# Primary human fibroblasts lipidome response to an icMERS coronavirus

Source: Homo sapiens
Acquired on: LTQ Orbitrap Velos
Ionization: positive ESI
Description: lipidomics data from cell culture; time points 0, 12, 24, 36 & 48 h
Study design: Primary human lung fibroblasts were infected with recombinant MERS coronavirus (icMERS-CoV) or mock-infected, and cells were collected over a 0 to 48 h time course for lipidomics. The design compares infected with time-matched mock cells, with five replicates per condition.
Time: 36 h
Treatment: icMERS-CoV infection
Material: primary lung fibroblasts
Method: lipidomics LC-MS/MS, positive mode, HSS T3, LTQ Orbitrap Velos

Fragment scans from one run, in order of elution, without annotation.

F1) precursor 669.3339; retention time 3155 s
146.9818   10000
523.4719   4243
545.4526   2625
544.4973   1263
311.2942   712
283.2618   587
239.2350   450
95.0850   445
542.4976   389
109.1012   352
265.2100   335
152.8483   278
106.0742   248
288.0531   243

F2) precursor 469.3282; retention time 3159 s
451.4897   10000
452.4395   5851
329.2400   4106
450.5507   2458
411.3904   1417
172.1906   877
409.2820   706
330.2171   491
434.4645   484
441.7917   436
423.4698   425
351.2427   417
454.5006   403
231.2140   387

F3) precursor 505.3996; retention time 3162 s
449.4081   10000
486.4353   7080
488.7032   7051
497.3612   5942
429.7541   4338
123.0662   4314
137.0747   3279
469.5641   3096
425.9703   3025
241.2179   2917
109.8611   2842
475.5649   2595
411.7302   2532
374.1529   2512

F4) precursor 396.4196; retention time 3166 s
378.4449   10000
379.4070   5236
387.7016   2187
336.3579   1589
88.0616   1472
319.1729   853
268.2743   801
102.1214   755
337.2189   667
283.2415   587
360.4380   524
198.1517   482
285.2177   442
209.1500   421

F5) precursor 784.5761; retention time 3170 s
184.0444   10000
184.9862   1698
643.6926   1206
262.0716   482
186.1322   425
725.7271   288
599.7507   244
207.9820   219
697.7106   217

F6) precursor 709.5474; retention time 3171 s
184.0734   10000
185.0769   3496
186.0776   2788
124.9998   544
187.0808   382

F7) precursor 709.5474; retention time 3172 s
184.0200   10000
185.0054   3726
185.9893   2426
187.0152   327

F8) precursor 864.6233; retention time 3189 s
733.7103   10000
679.7852   5464
732.7293   2112
806.7974   1714
805.7416   263
184.0591   257

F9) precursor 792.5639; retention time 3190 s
607.6586   10000
606.7363   2131
605.6795   1376
651.6113   605
733.6261   377
734.6483   228

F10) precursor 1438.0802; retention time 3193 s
732.6416   10000
706.6459   6807
915.6838   3445
705.7234   2473
733.6340   1501
916.7297   1432
746.6663   1196
720.6648   876
1379.1132   393
889.7178   285
704.8970   249

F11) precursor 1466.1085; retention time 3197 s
733.6520   10000
732.6573   6230
734.6351   4954
747.6549   1379
746.6440   743
748.6538   630
916.7292   607
1407.2009   474
917.7211   408
915.7125   328

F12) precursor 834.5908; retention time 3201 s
183.9795   10000
747.6425   4294
185.0272   2155
185.9892   690
649.7170   495
775.7490   238

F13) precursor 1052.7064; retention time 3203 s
1034.9324   10000
548.6411   2839
890.7647   1853
889.7224   1776
798.7405   1547
733.7549   1270
546.7501   1241
566.1824   1046
995.1868   963
1035.7198   922
655.5349   783
884.9263   751
1017.8007   715
504.5584   698

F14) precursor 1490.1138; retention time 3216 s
758.7411   10000
732.7202   8901
759.7471   7979
733.6998   6689
746.7177   1205
773.7297   1179
772.7526   1176
747.7115   854
1432.2373   834
915.7229   523
942.7601   446
916.7837   430
941.7266   423

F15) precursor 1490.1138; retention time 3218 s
758.6212   10000
732.6094   8872
772.6747   1313
746.6087   1151
1431.1106   530
941.7997   502
915.6656   442

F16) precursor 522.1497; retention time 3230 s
281.0511   10000
299.0618   8887
149.0449   5571
415.0369   3140
344.9766   2373
221.0845   1465
326.9659   1316
184.0733   1293
359.0280   1284
341.0182   1164
167.0554   1074
147.0657   864
503.5009   766
109.1011   517

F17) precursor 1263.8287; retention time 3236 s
973.0340   10000
955.0297   4126
306.1474   2445
971.8361   2269
970.9825   1885
794.8857   1405
506.6975   1307
956.8196   1304
970.0948   1301
956.0652   1292
754.6562   1051
380.1528   880
807.9670   814
932.1649   731

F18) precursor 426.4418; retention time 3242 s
408.4783   10000
409.4743   5845
314.3921   2362
370.3702   1593
368.3255   1528
155.0872   1149
396.2743   1077
390.4331   959
384.4619   919
400.7336   915
207.2336   794
111.1377   789
123.0500   789
140.9551   709

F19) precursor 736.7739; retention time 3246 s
184.0736   10000
368.3889   3567
369.3924   3438
186.0779   3196
185.0771   3044
187.0815   734

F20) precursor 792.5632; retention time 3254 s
607.6931   10000
651.6660   2849
606.7400   2416
605.6907   1340
184.0264   894
650.7161   356
612.7297   242

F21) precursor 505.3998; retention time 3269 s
487.5333   10000
486.6844   2010
496.9636   1818
469.5384   1619
488.5119   1333
447.4861   951
403.4735   757
445.4030   684
441.5253   600
439.4780   580
249.2358   555
393.4516   543
431.5309   472
380.3754   456

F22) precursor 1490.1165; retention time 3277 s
758.6926   10000
732.6508   9170
759.6814   8813
733.6608   7285
746.6971   1324
772.6895   1287
773.7058   1196
1432.2577   912
747.7909   889
941.7833   562
915.7473   557
942.7065   551
916.7120   414

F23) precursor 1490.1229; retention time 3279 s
758.6560   10000
732.6505   8735
746.6719   1209
772.6907   1066
1431.2460   544
941.7214   462
915.7905   385

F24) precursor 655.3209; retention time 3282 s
638.1581   10000
281.2953   8589
340.0243   2222
263.3079   557
636.1715   431
638.8992   364
371.3748   354
369.4446   300
636.8082   284
165.1013   283
341.3489   269
597.5322   252
269.2471   238
267.2349   233

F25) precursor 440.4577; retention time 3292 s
422.5035   10000
423.4156   4580
384.3199   3877
404.8194   2054
383.1449   1061
352.4323   886
356.6978   645
398.4124   571
210.9623   552
380.3106   496
382.0832   493
336.8802   492
395.4210   449
431.9541   415

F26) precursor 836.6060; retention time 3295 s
184.0428   10000
185.0332   2588
651.7056   1407
754.7653   905
262.0448   790
186.0499   722
749.6760   360

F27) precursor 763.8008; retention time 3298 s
184.0735   10000
185.0768   2759
186.0778   1959
382.4043   1721
187.0815   668
124.9998   626

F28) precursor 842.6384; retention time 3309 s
657.7122   10000
701.6537   2103
784.7399   1650
783.6738   1046
656.8002   489
655.7574   429
824.8581   397
629.7839   359
184.1043   330
782.7009   214
659.8133   204

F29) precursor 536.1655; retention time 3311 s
281.0514   10000
299.0621   9268
149.0450   5869
415.0372   5801
344.9769   2264
359.0289   1539
341.0182   1478
221.0847   1475
223.0639   1213
326.9662   1059
167.0556   1050
147.0659   939
239.0952   529
225.0434   464

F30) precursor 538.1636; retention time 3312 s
417.0353   10000
283.0486   9302
301.0592   9263
149.0449   8999
281.0514   8257
299.0618   7744
282.0517   4231
300.0622   3577
346.9742   2854
151.0416   2478
361.0267   1969
343.0158   1805
221.0846   1692
416.0370   1666

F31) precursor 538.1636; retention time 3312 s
521.2010   10000
505.1837   4670
283.0530   1241
520.2683   936
281.0515   892
282.0519   480
299.0408   450
504.2751   439
301.0322   420
300.0809   230

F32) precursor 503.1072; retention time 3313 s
149.0449   10000
281.0512   7842
299.0619   7065
415.0369   5034
344.9766   4348
221.0845   2355
326.9660   2136
359.0287   1915
341.0179   1914
167.0555   1713
147.0658   1703
239.0951   890
264.2685   540
225.0435   224

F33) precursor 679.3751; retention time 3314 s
323.3461   10000
662.4727   5928
322.0603   4106
305.3091   2064
661.6438   2054
184.0633   616
623.4725   368
660.1265   239

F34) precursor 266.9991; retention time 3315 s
224.9790   10000
223.9780   2089
198.1006   1347
261.2766   1151
244.9430   1126
259.1866   1113
166.1356   989

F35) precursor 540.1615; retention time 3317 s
283.0485   10000
301.0591   9819
419.0328   8306
149.0449   7285
151.0416   4990
285.0457   4502
303.0564   4019
302.0595   3408
284.0492   3333
418.0348   2737
281.0511   2695
282.0517   2632
300.0621   2595
299.0615   2502

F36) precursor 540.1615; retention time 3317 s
523.2007   10000
507.1759   4700
283.1030   1080
522.2264   569
285.0225   513
506.3993   432
301.0365   421
284.0390   416
282.0611   302
281.0350   239
303.0983   201

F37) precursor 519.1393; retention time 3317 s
281.0512   10000
299.0620   8926
149.0450   7476
344.9766   3235
415.0372   2698
326.9655   1587
221.0846   1561
359.0289   1438
341.0183   1201
167.0556   1088
147.0662   1039
225.0434   809
223.0641   669
239.0951   504

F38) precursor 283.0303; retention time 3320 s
265.2860   10000
247.2497   5698
248.1834   2676
165.1893   2010
181.2063   1450
151.1126   1414
223.2031   1409
141.1211   912
224.1287   894
156.1070   833
222.1349   780
220.1899   747
153.0621   730
267.0670   725

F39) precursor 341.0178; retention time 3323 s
326.0379   10000
324.9693   9946
323.3630   1934
267.2928   1469
81.0512   974
95.0552   602
125.1273   549
270.2614   543
285.3395   519
281.3059   439
177.1057   415
298.1859   410
249.1872   385
257.2655   355

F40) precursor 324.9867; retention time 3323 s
324.9866   10000
309.9630   73

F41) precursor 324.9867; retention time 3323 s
265.2150   10000
267.2212   9346
227.2499   3979
261.2079   3931
270.2723   3870
240.2447   3777
125.1099   3579
263.2591   3562
185.2205   2563
211.0895   2427
121.0548   2255
198.9924   2211
232.1762   2184
123.0224   2006

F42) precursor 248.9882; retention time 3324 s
132.0843   10000
161.0701   1565
118.0901   1040
231.2629   821
241.0250   335
165.1331   334

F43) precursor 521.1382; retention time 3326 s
264.2685   10000
265.2719   2137
282.2792   1649
252.2686   1063
502.4991   882
283.2819   338
503.5064   296
301.0593   261
283.0488   246
280.2624   226
253.2712   222
149.0448   217
95.0853   202

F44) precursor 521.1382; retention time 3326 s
505.1488   10000
264.2823   7344
502.5895   5991
503.6022   3005
283.0697   2415
281.0350   1588
265.2647   1412
282.1904   1326
301.0869   1005
299.1226   545
256.2912   410
300.0699   311

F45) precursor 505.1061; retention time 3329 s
149.0448   10000
417.0349   7432
301.0592   4922
283.0487   4441
281.0507   4167
299.0615   4121
151.0415   3569
346.9735   3499
147.0657   1997
282.0518   1964
361.0263   1791
167.0558   1678
221.0842   1493
328.9627   1460

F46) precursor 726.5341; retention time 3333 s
365.2908   10000
364.3130   8970
362.3257   3577
366.2891   3525
708.6290   2593
707.6201   2490
361.3162   2308
363.3367   1658
666.5492   397
667.6100   329
266.2682   274
267.2656   267

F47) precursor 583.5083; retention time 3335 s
279.2605   10000
565.6278   3650
527.4161   2598
269.2131   2299
285.1555   1731
491.5530   1675
203.1382   892
509.5718   889
425.4216   590
277.2769   573
267.1920   545
201.1363   527
547.5419   503
287.3136   483

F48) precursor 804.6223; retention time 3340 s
184.0736   10000
621.4856   3550
745.4788   1290
619.5682   1245
146.9819   1000
605.5500   589
599.5043   487
663.5331   446

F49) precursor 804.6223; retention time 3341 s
746.6628   10000
619.6501   6260
745.5941   4612
605.6535   3086
663.6526   1150
621.5930   1042
184.0900   616
744.7697   213

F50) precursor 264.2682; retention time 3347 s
132.0648   10000
133.0936   6636
82.1035   2200
135.1274   1206
81.0858   1143
204.1209   815
177.1672   634
201.0707   547
69.0947   526
146.0802   476
124.0899   454
236.1911   454
127.1305   414
246.3055   263

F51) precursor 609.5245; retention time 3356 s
279.2392   10000
591.6279   7300
305.2716   5957
269.1909   2195
285.1905   2120
355.1706   1827
551.6078   1597
203.1253   1213
277.3074   1179
517.5756   1074
592.7011   956
311.2899   936
535.7068   930
573.6494   875

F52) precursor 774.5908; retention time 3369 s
184.0088   10000
730.5903   2487
184.9809   2317
731.5779   1247
390.2852   762
650.5969   668
186.0258   540
632.6003   423
756.7584   235
633.6454   230
385.2863   215

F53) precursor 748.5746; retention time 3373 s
184.0258   10000
185.0115   2390
705.6323   2035
364.2843   992
624.6443   703
186.0155   625
607.7164   522
704.6250   468
385.3312   393
623.6289   320
730.7006   258
625.6902   223

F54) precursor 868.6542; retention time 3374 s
683.6356   10000
810.7348   4854
808.6488   1564
727.6422   857
809.6344   837
184.0105   537
682.9324   517
478.4516   444
490.5010   435
681.7394   305
600.2878   285
464.4328   254

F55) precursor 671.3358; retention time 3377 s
654.4784   10000
295.2453   8604
297.3557   3264
342.0607   3018
296.2881   2559
653.8217   2445
339.9868   1080
341.1538   791
277.2750   601
652.9229   598
651.7701   408

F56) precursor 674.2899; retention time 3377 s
311.2580   10000
674.2900   9697
364.2587   1167
266.2828   1088
121.1001   788
493.7957   546
575.0777   535
268.9716   533
439.7697   520
405.3454   493
129.9521   482
347.3821   469
408.9973   453
143.9474   442

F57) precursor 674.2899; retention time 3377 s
364.3768   10000
656.7863   2418
311.3415   2355
655.8409   865
657.5987   801
362.3703   378
614.6441   288
392.3910   247
339.3374   214

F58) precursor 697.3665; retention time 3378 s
599.6440   10000
572.6646   2603
573.6359   2001
679.7191   1180
680.6385   692
653.6733   521
577.6375   520
185.1207   469
678.9089   467
184.1315   392
186.0940   339
571.8030   323
452.5179   287
469.5513   253

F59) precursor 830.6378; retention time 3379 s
647.5002   10000
184.0734   7017
146.9818   4900
625.5184   2006
771.4917   1293
339.2894   374
367.1916   268
489.2361   222
248.1037   219
124.9993   214

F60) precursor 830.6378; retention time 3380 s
771.6371   10000
647.6121   2600
645.7177   1171
772.7121   646
770.6465   327
184.0224   319
787.5721   299
812.9225   203
